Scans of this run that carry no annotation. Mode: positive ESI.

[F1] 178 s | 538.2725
large: [195.125 201.107 213.124 310.177]
small: [104.057 112.044 117.052 130.101 229.101 299.147 306.900 326.151 367.160 367.698 404.745 407.228 408.227 436.249]

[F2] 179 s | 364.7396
large: [120.079 363.164]
small: [107.085 116.070 127.119 129.096 146.088 152.016 207.118 221.087 228.069 231.045 261.886 304.090 306.932 318.130 319.185 363.118]

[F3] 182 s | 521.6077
large: [187.144]
small: [129.104 171.107 175.811 283.245 290.180 327.204 373.175 399.736 418.106 426.144 442.222 455.222 465.225 507.507 508.010 508.898 509.913]

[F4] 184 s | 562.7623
large: [562.760]
small: [129.106 173.081 244.089 244.125 251.100 449.896 453.697 454.212 465.968 489.738 497.710 503.223 504.231 506.228 553.790 554.242 556.255]

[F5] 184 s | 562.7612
large: [120.065 129.102 194.126 203.098 244.131 251.061 339.179 351.706 397.149 444.685 446.450 492.727 493.509 500.742 503.228 506.750 534.069 562.755]

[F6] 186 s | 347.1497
large: [153.112 159.092 180.956 188.148 189.030 223.109 248.907 253.015 260.075 266.190 267.034 282.016 283.084 303.080 316.130 317.140 321.132 328.131]

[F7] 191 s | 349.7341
large: [102.092 183.151 186.924 199.181 211.144 245.133 250.171 253.167 279.104 281.192 288.198 290.074 293.193 293.252 293.697 294.186 306.907 316.215]

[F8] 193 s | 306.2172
large: [127.031 130.066 157.108 160.075 168.973 175.121 183.148 185.068 189.044 200.097 243.946 244.120 250.184 271.186 274.696 276.126 288.207 289.214]

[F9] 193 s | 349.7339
large: [116.076 126.057 151.090 183.148 194.118 202.070 211.140 216.035 219.003 221.131 222.020 225.079 238.977 241.132 250.168 264.045 332.117 344.167]

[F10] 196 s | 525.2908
large: [525.289]
small: [99.055 120.084 150.059 211.140 218.085 227.096 243.956 266.905 308.132 310.940 326.220 330.136 331.203 333.169 353.089 379.294 505.264]

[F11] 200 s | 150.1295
large: [120.082 134.096 135.104]
small: [92.054 100.961 103.052 106.063 107.072 108.077 116.061 120.136 121.084 128.934 136.020 136.041 136.108 148.115]

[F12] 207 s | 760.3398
large: [231.063 274.180 342.091 360.105 388.098 469.153 487.168 558.202]
small: [143.085 286.151 459.176 460.181 488.173 527.252 559.212 629.250 630.233 630.249]

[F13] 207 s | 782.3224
large: [782.318]
small: [123.941 171.111 204.084 211.143 298.095 300.108 395.220 413.245 450.187 494.217 510.254 626.275 629.279 697.781 700.913 719.870 764.282]

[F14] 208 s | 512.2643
large: [369.203 370.207]
small: [110.071 141.048 159.099 183.132 193.027 201.121 218.014 234.163 278.150 337.082 347.910 369.662 373.129 380.935 447.391 497.736]

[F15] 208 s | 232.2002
large: [208.207 209.196 217.191 223.195 224.197 232.200]
small: [129.099 162.996 166.142 167.149 174.137 180.179 182.162 196.173 206.188 210.195 222.188 222.200]

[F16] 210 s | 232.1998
large: [208.187 209.195 223.196 224.200 232.197]
small: [96.089 112.073 119.119 130.998 134.126 163.024 180.173 205.180 207.053 211.191 217.191 230.179 230.204]

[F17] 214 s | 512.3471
large: [116.069 143.114 171.111 284.195 285.201]
small: [107.966 195.151 199.185 229.116 229.148 307.036 373.675 382.183 407.661 426.926 441.748 447.415 464.757]

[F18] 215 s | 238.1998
large: [196.165 216.188 229.193 230.204 236.204 238.198]
small: [119.087 132.089 156.891 160.138 194.202 196.957 197.172 215.194 218.200 222.186 223.193 226.176]

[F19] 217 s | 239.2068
large: [210.181 215.198 224.203 229.195 230.200 239.205]
small: [100.080 127.036 127.094 134.918 134.943 147.088 164.142 194.948 195.182 217.192 233.073 235.220]

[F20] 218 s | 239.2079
large: [194.192 208.189 210.185 217.193 222.184 223.190 224.199 230.200 231.190]
small: [96.081 167.087 194.167 196.167 203.181 215.200 218.190 220.203 229.197]

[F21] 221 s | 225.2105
large: [216.203 225.209]
small: [101.951 118.920 119.121 125.121 125.957 128.939 138.127 161.071 176.945 187.169 202.188 206.192 208.205 210.195 211.192 217.206]

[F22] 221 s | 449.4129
large: [224.195 449.410]
small: [117.069 123.083 164.104 167.118 179.112 207.132 210.182 212.200 225.199 272.136 344.201 383.655 404.181 425.233 426.182 431.396]

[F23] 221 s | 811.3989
large: [214.112 430.186 583.254 584.262 668.335 696.340 697.338]
small: [147.083 200.951 240.169 372.148 383.226 425.233 429.164 585.267 693.310 755.735 781.801]

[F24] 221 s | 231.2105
large: [208.207 210.203 224.200]
small: [105.068 105.963 119.124 134.110 144.986 192.177 202.158 202.188 204.935 209.090 211.210 215.063 222.186 225.949 231.209]

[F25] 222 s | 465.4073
large: [159.092 465.405]
small: [116.067 117.073 120.081 132.078 165.086 172.055 202.067 209.133 211.140 309.125 319.035 361.099 405.850 426.728 447.396 448.398]

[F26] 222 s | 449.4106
large: [449.409]
small: [124.081 136.039 145.096 222.186 224.200 233.061 235.986 236.203 238.220 273.141 294.180 302.100 309.919 327.926 339.109 431.409 447.388]

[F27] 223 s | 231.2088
large: [210.204 224.198]
small: [101.954 110.100 113.077 160.927 168.146 187.179 194.187 195.198 196.189 201.199 203.180 206.187 215.198 217.192 222.201 223.218]

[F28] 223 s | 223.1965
large: [119.959 177.032 206.190 208.205 210.184 216.203 223.194]
small: [93.071 96.084 110.094 125.116 137.116 140.108 141.103 149.137 163.121 193.127 198.968]

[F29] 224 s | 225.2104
large: [216.204 223.195 225.208]
small: [96.081 99.968 101.951 107.085 133.102 153.026 154.123 165.061 179.151 192.168 200.999 206.191 208.205 211.194 214.185]

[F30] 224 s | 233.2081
large: [210.203 222.205 223.194]
small: [98.106 110.947 131.005 152.011 193.996 195.197 196.190 200.173 201.199 209.187 211.205 219.188 222.178 225.203 231.206]

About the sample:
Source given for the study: Scleractinia
MS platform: maXis
Preparation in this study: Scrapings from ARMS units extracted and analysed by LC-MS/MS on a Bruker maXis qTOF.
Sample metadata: setting: coral reef with pH gradient, Papua New Guinea; material: ARMS unit scrapings; method: maXis qTOF LC-MS
Title: Papua New Guinea pH gradient ARMS
Accession: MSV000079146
